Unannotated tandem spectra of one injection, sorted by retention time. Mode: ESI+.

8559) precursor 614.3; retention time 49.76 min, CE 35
<pre>
237.4   26.0
427.8   18.2
452.3   100.0
470.1   31.2
494.3   47.8
500.4   37.6
515.6   25.4
518.0   15.1
522.1   24.7
578.9   18.4
596.3   61.9
597.5   24.1
603.3   59.8
607.0   59.0
</pre>

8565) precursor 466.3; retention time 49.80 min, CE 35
<pre>
223.2   5.8
239.8   4.8
240.8   6.1
248.2   4.2
259.1   17.6
294.9   91.9
299.1   8.7
312.0   4.0
312.8   45.9
317.1   100.0
330.1   10.1
377.1   8.9
448.5   7.1
449.2   16.0
</pre>

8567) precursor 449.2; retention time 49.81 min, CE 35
<pre>
158.0   29.5
252.4   13.5
269.8   32.6
287.2   78.5
303.2   20.0
317.0   100.0
327.2   16.3
333.4   32.2
339.0   17.8
359.2   40.9
377.3   15.6
419.5   14.7
431.3   68.8
432.3   22.9
</pre>

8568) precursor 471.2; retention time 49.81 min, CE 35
<pre>
335.1   100.0
</pre>

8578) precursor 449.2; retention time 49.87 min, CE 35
<pre>
157.0   13.7
157.8   9.2
270.4   9.6
287.1   36.5
317.1   86.0
359.2   100.0
361.0   11.5
381.1   20.2
404.9   10.4
412.8   9.5
415.2   15.9
421.1   16.4
425.0   10.1
431.2   53.5
</pre>

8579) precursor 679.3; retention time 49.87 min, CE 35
<pre>
401.3   4.5
464.3   13.9
490.3   12.4
508.2   8.9
522.2   29.1
603.2   4.1
611.4   6.4
629.2   13.9
643.3   7.8
647.3   100.0
</pre>

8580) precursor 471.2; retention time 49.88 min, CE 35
<pre>
335.1   100.0
</pre>

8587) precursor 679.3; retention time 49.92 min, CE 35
<pre>
401.2   3.8
464.4   12.8
490.3   13.3
508.0   9.1
522.2   30.0
603.3   3.5
611.3   4.5
629.3   12.7
643.2   8.3
647.3   100.0
661.2   3.1
</pre>

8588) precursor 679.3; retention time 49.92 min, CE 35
<pre>
401.2   5.6
464.2   13.3
465.2   9.4
490.2   11.9
491.3   10.0
508.1   11.2
522.2   32.7
523.2   19.5
603.2   5.2
629.2   12.4
630.4   8.3
643.2   7.7
647.3   100.0
648.3   73.5
</pre>

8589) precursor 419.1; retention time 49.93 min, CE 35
<pre>
287.1   100.0
</pre>

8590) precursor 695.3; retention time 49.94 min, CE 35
<pre>
325.2   5.5
357.3   4.1
494.3   5.7
508.4   3.3
512.3   3.5
524.3   7.1
526.3   5.2
627.3   4.1
641.3   5.6
645.3   20.5
659.2   18.0
663.3   40.6
676.7   12.8
677.3   100.0
</pre>

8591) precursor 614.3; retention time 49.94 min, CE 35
<pre>
233.0   34.6
287.1   52.1
439.4   57.5
477.2   34.4
478.6   36.6
486.7   100.0
533.3   57.2
548.2   31.9
572.3   59.7
575.9   66.8
578.0   53.6
584.7   46.8
596.0   46.2
603.9   38.9
</pre>

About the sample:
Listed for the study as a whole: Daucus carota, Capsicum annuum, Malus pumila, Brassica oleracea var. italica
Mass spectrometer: LTQ-FT (Thermo Fisher Scientific)
This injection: organism: Malus pumila; tissue: fruit; isolate: KDRI2022_SE62_KP001
Dataset: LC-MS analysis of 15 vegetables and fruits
